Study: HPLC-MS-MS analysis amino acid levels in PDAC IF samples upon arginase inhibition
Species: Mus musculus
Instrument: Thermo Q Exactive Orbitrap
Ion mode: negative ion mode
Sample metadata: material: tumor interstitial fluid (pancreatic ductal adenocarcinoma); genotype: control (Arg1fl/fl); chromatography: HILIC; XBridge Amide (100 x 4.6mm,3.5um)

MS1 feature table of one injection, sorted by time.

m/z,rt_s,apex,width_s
149.001,344,9.0e4,13
175.098,344,8.6e4,16
329.191,344,6.4e4,10
259.022,344,6.3e4,24
288.036,344,5.4e4,38
416.193,344,4.8e4,9
192.991,344,4.5e4,16
296.082,344,4.2e4,12
117.997,344,3.5e4,10
99.020,344,3.4e4,39
333.197,344,2.9e4,7
152.996,344,2.4e4,16
66.012,344,2.2e4,19
136.991,346,4.8e5,14
462.299,346,2.3e5,10
356.104,346,1.9e5,12
332.059,346,1.5e5,10
391.286,346,1.0e5,12
156.998,346,6.9e4,39
207.039,346,5.4e4,10
391.978,346,4.7e4,32
398.032,346,4.6e4,36
296.066,346,4.2e4,9
286.049,346,3.5e4,10
223.013,346,3.5e4,9
223.170,346,3.1e4,27
173.072,346,2.7e4,17
168.991,346,2.4e4,9
146.046,346,2.3e4,16
268.023,346,2.3e4,16
172.958,347,9.7e4,33
299.052,347,9.2e4,10
126.033,347,8.9e4,10
109.041,347,8.8e4,30
418.172,347,7.5e4,9
420.169,347,6.6e4,10
334.056,347,5.0e4,10
362.089,347,4.6e4,7
465.286,347,3.6e4,12
160.935,347,3.1e4,17
208.972,347,2.9e4,19
417.293,347,2.8e4,17
122.072,347,2.7e4,30
341.245,347,2.7e4,6
250.982,347,2.5e4,19
231.992,347,2.2e4,27
311.008,347,2.1e4,9
315.254,347,2.1e4,16
116.052,349,1.1e5,23
208.976,349,9.9e4,42
210.991,349,9.3e4,26
419.221,349,5.6e4,16
147.045,349,4.7e4,20
191.108,349,3.7e4,27
146.986,349,3.6e4,38
418.018,349,3.4e4,32
209.068,349,3.3e4,37
159.939,349,3.0e4,30
210.975,349,2.5e4,9
120.020,349,2.0e4,20
314.980,349,1.9e4,16
333.119,350,3.1e5,12
383.003,350,9.5e4,32
460.284,350,5.5e4,12
121.041,350,4.2e4,17
215.093,350,2.8e4,12
129.024,350,2.4e4,13
261.025,350,2.1e4,14
148.062,350,2.0e4,10
436.284,352,7.0e5,12
329.234,352,1.9e5,17
187.061,352,3.8e4,22
385.000,352,3.3e4,32
241.106,352,2.5e4,16
125.043,352,2.4e4,14
112.999,352,2.3e4,16
163.040,352,2.0e4,16
383.244,353,7.4e5,13
234.034,353,5.3e5,47
347.026,353,4.9e5,24
219.015,353,4.3e5,29
311.223,353,3.7e5,13
263.041,353,1.4e5,29
159.030,353,1.1e5,17
141.012,353,7.4e4,32
211.001,353,5.8e4,17
233.042,353,4.1e4,26
127.004,353,4.1e4,32
233.018,353,4.1e4,30
365.037,353,4.1e4,27
142.041,353,4.0e4,40
208.999,353,3.8e4,29
141.024,353,3.4e4,20
233.021,353,3.3e4,30
157.014,353,3.2e4,16
129.030,353,2.9e4,12
237.008,353,2.6e4,35
254.015,353,2.6e4,12
129.015,353,2.6e4,26
172.106,353,2.3e4,10
